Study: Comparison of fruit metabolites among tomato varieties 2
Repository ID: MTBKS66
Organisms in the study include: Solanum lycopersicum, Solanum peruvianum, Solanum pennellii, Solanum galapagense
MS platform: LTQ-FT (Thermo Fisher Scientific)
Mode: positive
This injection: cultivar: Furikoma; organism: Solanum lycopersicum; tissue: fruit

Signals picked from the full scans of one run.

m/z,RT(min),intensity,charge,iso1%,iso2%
546.282,55.11,1.0e4,-,-,-
1361.269,55.11,9.3e3,-,-,-
553.588,55.11,6.0e3,-,-,-
1115.070,55.13,2.2e4,-,-,-
1217.575,55.21,2.2e4,1,67,-
834.417,55.21,1.7e4,-,-,-
1080.566,55.21,1.3e4,-,-,-
578.317,55.21,1.1e4,-,-,-
307.991,55.21,6.8e3,-,-,-
311.992,55.26,1.8e4,-,-,-
811.905,55.26,6.9e3,-,-,-
810.847,55.26,6.2e3,-,-,-
610.262,55.29,1.1e4,-,-,-
269.949,55.29,1.0e4,-,-,-
1140.665,55.29,6.4e3,-,-,-
830.395,55.29,4.6e3,-,-,-
308.978,55.29,4.5e3,-,-,-
265.954,55.31,3.4e4,-,-,-
641.275,55.31,5.7e3,-,-,-
313.993,55.34,1.1e4,-,-,-
309.001,55.34,6.2e3,-,-,-
608.276,55.34,5.6e3,-,-,-
812.426,55.37,2.2e4,-,-,-
829.896,55.39,1.6e4,-,-,-
269.949,55.39,1.5e4,-,-,-
811.387,55.39,1.1e4,-,-,-
1118.743,55.39,1.1e4,-,-,-
1103.724,55.39,9.8e3,-,-,-
534.942,55.39,9.5e3,-,-,-
312.005,55.39,3.7e3,-,-,-
307.991,55.44,5.0e3,-,-,-
610.301,55.50,1.7e4,-,-,-
558.926,55.50,9.5e3,-,-,-
821.910,55.50,4.4e3,-,-,-
553.268,55.52,2.6e4,3,60,-
1140.677,55.55,5.6e3,-,-,-
812.403,55.55,2.5e3,-,-,-
269.949,55.58,1.3e4,-,-,-
377.043,55.58,5.4e3,-,-,-
235.179,55.60,2.8e4,1,10,-
540.617,55.63,1.8e4,-,-,-
1219.583,55.63,6.0e3,-,-,-
1102.692,55.63,4.5e3,-,-,-
821.416,55.66,4.4e3,-,-,-
1124.644,55.66,3.5e3,-,-,-
379.040,55.74,5.9e3,-,-,-
267.948,55.74,5.4e3,-,-,-
1080.887,55.74,4.8e3,-,-,-
578.315,55.74,4.4e3,-,-,-
312.000,55.74,4.3e3,-,-,-
810.381,55.76,3.3e4,-,-,-
611.278,55.76,7.9e3,-,-,-
1125.693,55.92,6.4e3,-,-,-
609.242,55.95,1.1e4,-,-,-
834.917,55.95,1.0e4,2,53,-
1115.565,55.95,7.8e3,-,-,-
376.033,55.95,4.0e3,-,-,-
810.436,55.98,2.5e4,-,-,-
235.183,55.98,1.7e4,-,-,-
269.948,55.98,1.5e4,-,-,-
268.955,55.98,5.7e3,-,-,-
1219.580,55.98,4.9e3,-,-,-
609.738,55.98,3.9e3,-,-,-
236.181,55.98,2.5e3,-,-,-
553.265,56.01,2.7e4,-,-,-
611.277,56.01,8.5e3,-,-,-
579.272,56.01,6.2e3,-,-,-
1123.641,56.01,5.1e3,-,-,-
810.846,56.01,5.1e3,-,-,-
378.038,56.06,3.6e4,-,-,-
810.470,56.14,4.7e3,-,-,-
810.879,56.17,2.2e4,-,-,-
1217.567,56.17,2.1e4,-,-,-
611.278,56.17,7.6e3,-,-,-
1360.765,56.17,6.8e3,-,-,-
811.351,56.17,3.3e3,-,-,-
1123.696,56.19,2.2e4,-,-,-
377.042,56.19,6.1e3,-,-,-
553.923,56.19,3.1e3,-,-,-
378.039,56.25,3.6e4,-,-,-
553.933,56.27,1.0e4,-,-,-
571.332,56.27,5.3e3,-,-,-
810.972,56.27,3.1e3,-,-,-
1080.903,56.33,4.1e3,-,-,-
1103.725,56.38,6.8e3,-,-,-
558.921,56.38,5.1e3,-,-,-
553.266,56.43,3.2e4,3,92,-
540.949,56.43,2.3e4,-,-,-
1101.717,56.46,3.8e4,-,-,-
834.420,56.46,9.9e3,-,-,-
269.948,56.51,1.6e4,-,-,-
1114.559,56.51,1.0e4,2,88,-
1125.691,56.51,7.5e3,-,-,-
1217.557,56.56,2.3e4,1,68,-
1118.730,56.56,1.3e4,1,65,-
558.588,56.56,7.5e3,-,-,-
1361.772,56.62,8.1e3,-,-,-
558.924,56.64,4.7e3,-,-,-
1217.511,56.64,4.1e3,-,-,-
1360.768,56.67,5.9e3,-,-,-
268.955,56.70,4.5e3,-,-,-
415.450,56.72,6.6e3,-,-,-
266.958,56.72,4.6e3,-,-,-
610.315,56.72,3.6e3,-,-,-
553.933,56.78,9.8e3,-,-,-
265.956,56.83,3.0e4,-,-,-
810.937,56.86,2.1e4,-,-,-
235.179,56.86,2.0e4,-,-,-
